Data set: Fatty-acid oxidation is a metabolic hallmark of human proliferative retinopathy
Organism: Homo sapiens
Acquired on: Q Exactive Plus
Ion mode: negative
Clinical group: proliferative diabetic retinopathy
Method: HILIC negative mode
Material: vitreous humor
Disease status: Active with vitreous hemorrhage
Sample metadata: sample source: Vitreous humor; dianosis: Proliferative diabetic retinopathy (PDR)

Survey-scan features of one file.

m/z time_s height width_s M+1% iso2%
310.912 245 1.5e5 3 - -
154.947 245 1.4e6 6 - -
186.974 245 8.1e5 6 - -
250.945 245 8.0e5 5 - -
214.969 245 6.1e5 5 - -
190.924 245 5.6e5 5 - -
325.019 245 5.6e5 7 - -
173.958 245 5.4e5 7 - -
233.924 245 4.0e5 8 20 -
268.901 245 3.8e5 7 - -
312.908 245 3.8e5 6 - -
258.921 245 3.8e5 6 - -
174.955 245 3.5e5 8 - -
287.912 245 3.2e5 7 13 -
339.034 245 2.7e5 9 - -
444.242 245 2.7e5 9 - -
192.921 245 2.5e5 3 - -
246.940 245 2.4e5 6 - -
152.996 245 2.4e5 4 - -
292.946 245 2.2e5 5 - -
155.947 245 1.6e5 4 - -
217.083 245 1.7e6 6 9 -
130.889 245 8.2e5 4 - -
252.942 245 3.5e5 6 - -
198.955 245 2.6e5 6 - -
162.839 246 8.6e5 5 - -
212.065 246 2.0e5 3 - -
185.057 246 1.6e5 4 - -
489.281 246 3.4e5 10 - -
98.025 246 1.9e5 3 - -
141.011 246 3.7e5 3 - -
327.015 246 1.9e5 5 - -
70.289 246 1.4e5 3 - -
127.001 246 6.4e5 3 - -
503.279 246 1.5e5 9 - -
229.030 246 1.4e5 3 - -
292.140 247 4.2e5 3 - -
513.299 247 2.1e5 9 - -
250.037 247 1.6e5 6 - -
217.030 247 1.1e6 13 10 -
211.931 247 7.4e5 8 17 -
248.040 247 4.6e5 7 - -
85.029 247 1.1e6 2 - -
222.950 247 7.3e5 3 - -
163.061 247 5.7e5 6 - -
116.072 247 5.3e5 6 - -
212.928 247 4.9e5 7 - -
173.093 247 3.4e5 4 - -
300.928 247 1.8e5 1 - -
288.909 248 9.6e5 7 - -
234.921 248 3.1e5 8 - -
224.948 248 3.0e5 3 - -
216.036 248 2.8e5 5 - -
94.981 248 2.7e5 1 - -
130.957 248 2.4e5 4 - -
159.078 248 2.0e5 3 - -
442.677 248 1.9e5 4 - -
251.035 248 1.8e5 5 - -
500.636 248 1.5e5 4 - -
216.099 248 1.6e6 3 10 -
127.001 248 1.3e6 2 - -
160.062 248 5.0e5 3 - -
488.287 248 2.6e5 8 - -
192.959 248 2.6e5 6 - -
100.497 248 2.3e5 5 - -
274.052 248 1.7e5 5 - -
345.089 248 1.5e5 5 - -
158.046 248 1.3e5 2 - -
134.895 249 1.5e6 5 - -
71.014 249 1.3e6 3 4 -
197.808 249 8.8e5 3 - -
142.051 249 4.0e5 3 - -
130.996 249 2.8e5 4 - -
174.041 249 2.7e5 8 - -
169.834 249 1.6e5 2 - -
214.079 249 1.6e5 3 - -
446.671 249 1.4e5 4 - -
173.057 249 9.6e5 2 4 -
160.842 249 8.1e5 14 - -
136.892 249 5.4e5 3 - -
176.056 249 4.8e5 3 - -
267.110 249 3.2e5 4 - -
135.895 249 2.0e5 2 - -
132.868 249 2.0e5 5 - -
290.848 249 1.8e5 2 - -
141.011 249 1.0e6 4 - -
145.014 249 9.4e5 4 12 -
207.051 249 7.8e5 2 6 -
195.811 249 7.3e5 3 - -
199.805 249 4.4e5 3 - -
96.970 249 4.4e5 3 - -
83.014 249 4.3e5 1 - -
275.089 249 2.8e5 2 - -
234.887 249 2.0e5 3 - -
167.837 249 1.7e5 2 - -
193.072 249 1.7e5 1 - -
294.994 249 1.0e6 1 - -
73.029 249 3.2e5 11 - -
293.997 249 2.4e5 1 - -
292.846 249 2.4e5 3 - -
411.077 249 1.8e5 1 - -
154.768 249 1.7e5 3 - -
200.973 250 3.4e5 3 - -
272.882 250 1.3e5 2 - -
338.938 250 3.7e5 3 - -
256.934 250 3.3e5 3 - -
316.890 250 2.6e5 2 - -
258.931 250 2.4e5 3 - -
314.893 250 2.3e5 3 - -
174.931 250 2.3e5 3 - -
102.957 250 2.1e5 6 - -
176.928 250 1.9e5 3 - -
232.925 250 1.3e6 1 - -
286.912 250 1.1e6 1 - -
131.024 250 5.0e5 3 - -
340.935 250 2.5e5 3 - -
296.927 250 1.4e5 2 - -
74.962 250 1.4e5 3 - -
154.947 250 9.7e5 1 - -
285.047 250 5.1e5 2 - -
173.958 250 4.1e5 1 - -
174.955 250 3.0e5 1 - -
168.963 250 2.8e5 2 - -
187.973 250 2.3e5 2 - -
188.971 250 1.5e5 1 - -
197.032 250 1.5e5 2 - -
94.981 251 1.1e6 7 - -
280.979 251 9.3e5 4 - -
362.982 251 8.3e5 3 12 28
198.976 251 7.4e5 5 - -
108.996 251 7.3e5 11 - -
301.096 251 4.0e5 1 - -
282.976 251 3.6e5 4 - -
76.970 251 3.5e5 11 - -
212.065 251 3.4e5 10 - -
253.021 251 3.0e5 2 - -
315.112 251 2.7e5 2 - -
320.972 251 2.4e5 4 - -
83.014 251 2.2e5 2 - -
141.004 251 1.9e5 3 - -
420.941 251 1.5e5 2 - -
104.043 251 1.5e5 3 - -
141.011 251 1.3e6 3 - -
541.338 251 2.8e5 2 - -
444.985 251 2.5e5 3 - -
470.257 251 2.3e5 3 - -
196.994 251 1.7e5 2 - -
526.988 251 1.7e5 3 - -
472.255 251 1.6e5 2 - -
86.000 251 1.6e5 9 - -
238.968 251 1.4e5 3 - -
299.063 251 1.4e5 1 - -
444.242 251 2.9e5 2 - -
555.356 251 1.5e5 1 - -
487.284 251 1.0e6 3 29 39
275.072 251 1.8e5 2 - -
273.023 251 1.7e5 3 - -
460.237 251 1.7e5 2 - -
213.002 251 1.6e5 2 - -
156.965 251 1.6e5 3 - -
461.269 252 6.2e5 3 - -
517.294 252 3.9e5 2 24 29
100.934 252 3.4e5 19 - -
143.032 252 1.7e5 8 - -
418.226 252 1.7e5 2 - -
474.253 252 1.7e5 2 - -
325.213 252 1.5e5 1 - -
503.279 252 4.6e5 3 31 36
475.284 252 3.2e5 3 - -
501.299 252 3.1e5 3 29 45
463.266 252 2.3e5 3 - -
402.975 252 1.5e5 4 - -
462.271 252 1.6e5 2 - -
211.022 253 1.4e5 5 - -
141.022 253 1.5e6 19 - -
388.030 253 4.3e5 16 27 -
291.007 253 3.9e5 18 - -
470.033 253 2.1e5 3 - -
175.050 253 1.7e5 2 - -
637.359 253 1.4e5 2 - -
141.024 254 1.1e6 5 - -
141.026 254 3.9e5 14 - -
141.011 254 1.6e6 6 - -
103.040 254 1.1e6 2 - -
509.022 254 2.9e5 11 - -
510.296 254 2.2e5 1 - -
175.035 254 1.8e5 2 - -
303.005 254 1.6e5 10 - -
492.990 254 1.6e5 3 - -
455.014 254 1.5e5 2 - -
568.387 254 1.4e5 5 - -
469.030 254 1.4e6 12 - -
171.028 254 1.2e6 12 - -
99.009 254 7.7e5 2 - -
150.056 254 5.9e5 6 - -
506.302 254 1.3e5 4 - -
149.046 255 1.5e6 2 - -
263.012 255 1.2e6 14 9 -
551.032 255 4.9e5 11 - -
482.302 255 2.5e5 11 - -
633.038 255 2.0e5 4 - -
137.036 255 1.7e5 5 - -
391.238 255 1.7e5 2 - -
195.025 255 1.8e5 8 - -
317.021 255 1.8e5 2 - -
727.364 255 1.4e5 1 - -
135.030 255 1.1e6 1 - -
439.307 255 2.3e5 2 - -
410.988 255 2.0e5 7 - -
163.061 255 1.8e5 5 - -
143.991 255 1.4e5 5 - -
328.985 255 1.4e5 3 - -
345.016 256 1.3e6 15 - -
485.313 256 1.1e6 29 - -
525.344 256 1.0e6 24 - -
119.017 256 7.2e5 6 - -
257.046 256 7.1e5 31 - -
537.343 256 5.6e5 32 - -
277.028 256 3.8e5 15 - -
499.329 256 3.6e5 13 - -
581.371 256 2.7e5 11 42 -
235.112 256 2.5e5 24 - -
432.265 256 2.2e5 6 - -
175.051 256 1.9e5 6 - -
307.028 256 1.8e5 7 - -
383.234 256 1.5e5 3 - -
211.059 256 1.4e5 9 - -
427.019 256 6.9e5 11 - -
373.011 256 3.0e5 11 - -
635.360 256 2.3e5 20 - -
359.032 256 1.9e5 6 - -
507.295 256 1.7e5 3 - -
539.323 256 1.5e5 2 - -
406.250 256 2.9e5 30 18 -
451.307 256 2.7e5 7 - -
453.287 256 1.7e5 3 - -
181.009 256 1.5e6 40 6 -
196.073 256 6.1e5 5 7 -
523.328 256 2.5e5 3 16 -
85.027 256 1.5e5 4 - -
105.019 257 1.6e6 1 - -
304.170 257 2.1e5 2 - -
527.323 257 2.0e5 7 - -
442.271 257 1.7e5 7 - -
119.017 257 8.0e5 1 5 -
212.065 257 3.4e5 11 - -
486.316 257 3.3e5 14 - -
509.313 257 1.6e5 9 - -
382.202 257 1.5e5 1 - -
346.019 257 1.4e5 7 - -
513.329 257 1.4e5 4 - -
471.297 257 2.0e5 12 - -
489.323 257 1.8e5 2 - -
515.300 257 1.7e5 2 - -
231.049 257 1.6e5 4 - -
283.029 257 1.5e5 3 - -
141.012 257 1.3e6 3 7 -
365.223 257 5.3e5 30 - -
450.294 257 2.1e5 11 - -
538.346 257 1.9e5 4 - -
133.051 257 1.5e5 2 - -
103.040 258 1.0e6 3 - -
201.038 258 2.5e5 4 - -
469.289 258 1.8e5 8 - -
83.036 258 1.4e5 3 - -
567.356 258 1.3e5 4 - -
463.307 258 5.3e5 29 26 -
132.030 258 4.2e5 4 - -
209.004 258 3.5e5 17 - -
278.154 258 1.9e5 8 - -
119.017 258 7.8e5 1 - -
192.070 258 5.4e5 32 - -
212.086 258 4.0e5 46 - -
551.359 258 2.9e5 12 - -
599.381 258 2.4e5 29 - -
512.331 258 8.5e5 30 - -
450.323 258 2.3e5 6 - -
283.264 258 1.9e5 6 - -
526.347 259 2.8e5 14 - -
420.265 259 2.1e5 11 - -
392.234 259 1.4e5 2 - -
299.006 259 4.2e5 37 - -
142.023 259 2.7e5 6 - -
117.019 259 2.3e5 3 - -
94.981 259 1.2e6 4 - -
449.292 259 8.4e5 29 - -
408.284 259 5.6e5 14 - -
381.010 259 2.1e5 12 - -
553.338 259 1.9e5 5 - -
202.054 259 1.4e5 1 - -
141.011 260 1.5e6 7 - -
103.040 260 8.2e5 12 6 -
425.292 260 6.0e5 30 - -
214.079 260 1.8e5 4 - -
535.328 260 1.8e5 13 - -
112.986 260 1.6e5 5 - -
306.149 260 1.8e5 4 - -
408.265 260 1.4e5 2 - -
192.060 260 2.4e5 4 - -
144.024 260 1.5e5 2 - -
187.023 261 6.6e5 7 - -
214.079 261 2.0e5 5 - -
273.059 261 1.7e5 3 - -
691.388 261 1.8e5 4 - -
197.022 261 1.5e5 4 - -
85.029 261 1.2e6 3 4 -
211.023 261 5.2e5 6 - -
481.318 261 3.4e5 17 - -
508.317 261 3.0e5 18 - -
431.281 261 2.1e5 11 - -
245.028 261 2.1e5 4 - -
175.035 261 2.1e5 7 - -
174.041 262 8.9e5 7 - -
103.004 262 1.7e6 3 - -
212.083 262 3.4e5 37 - -
175.050 262 2.2e5 3 - -
159.066 262 1.4e5 4 - -
147.030 262 1.1e6 5 - -
250.108 262 2.9e5 10 - -
273.023 262 2.4e5 4 - -
83.014 262 1.7e5 2 - -
448.260 262 1.4e5 2 - -
207.051 262 2.0e5 4 - -
212.089 263 1.6e5 1 - -
103.004 263 1.4e6 2 - -
166.044 263 1.4e6 5 - -
212.065 263 3.6e5 27 - -
71.014 263 3.5e5 6 - -
167.045 263 3.0e5 5 - -
267.091 263 2.4e5 30 - -
213.002 263 1.7e5 4 - -
410.988 263 1.5e5 1 - -
157.123 263 3.0e5 47 - -
202.054 263 1.9e5 4 - -
108.996 264 7.9e5 3 - -
334.144 264 1.6e5 2 - -
141.012 264 1.2e6 5 - -
461.292 264 1.8e5 13 - -
261.058 264 1.5e5 2 - -
75.009 265 1.1e6 3 - -
169.017 265 3.5e5 34 - -
231.049 265 1.8e5 3 - -
112.986 265 1.5e5 3 - -
188.971 265 1.4e5 4 - -
513.329 265 1.4e5 2 - -
498.315 265 1.4e5 4 - -
178.087 265 1.3e5 2 - -
212.067 265 3.5e5 9 - -
299.036 265 2.6e5 5 - -
321.018 265 1.4e5 1 - -
157.012 266 1.3e6 6 8 -
220.008 266 2.5e5 3 - -
293.049 266 4.9e5 4 - -
147.410 266 2.1e5 5 - -
239.015 266 1.6e5 4 - -
75.009 266 1.4e6 3 - -
299.117 266 4.6e5 32 - -
117.019 266 3.4e5 6 - -
71.014 266 2.6e5 2 - -
141.012 267 1.2e6 7 7 -
203.018 267 2.7e5 5 - -
155.002 267 9.5e5 18 - -
175.051 267 2.2e5 3 - -
495.304 268 2.5e5 7 - -
135.034 268 8.5e5 4 - -
253.075 268 5.4e5 33 - -
135.037 268 3.8e5 2 - -
130.087 268 2.1e5 23 - -
383.234 268 1.6e5 3 - -
497.313 268 4.5e5 24 - -
190.036 268 1.8e5 4 - -
489.284 268 1.6e5 6 - -
468.286 268 7.2e5 31 - -
435.276 268 4.2e5 29 - -
263.107 268 2.3e5 12 - -
450.294 268 2.2e5 12 - -
527.323 268 1.9e5 2 - -
535.328 268 1.5e5 6 - -
382.250 268 1.5e5 2 - -
94.981 269 1.6e6 2 - -
494.302 269 8.6e5 32 - -
554.372 269 3.7e5 29 - -
475.307 269 2.8e5 17 - -
567.356 269 1.7e5 1 - -
480.286 269 1.6e5 4 - -
509.313 269 1.6e5 8 - -
306.149 269 1.6e5 10 - -
492.286 269 3.0e5 12 - -
175.035 269 2.1e5 4 - -
71.014 269 2.1e5 1 - -
155.046 270 8.7e5 5 - -
165.033 270 2.0e5 3 - -
119.017 270 9.5e5 12 - -
167.045 270 4.1e5 5 - -
141.071 270 1.6e5 11 - -
86.000 270 1.4e5 3 - -
247.044 271 7.1e5 5 - -
181.051 271 4.7e5 6 - -
461.292 271 1.9e5 3 - -
329.047 271 1.6e5 3 - -
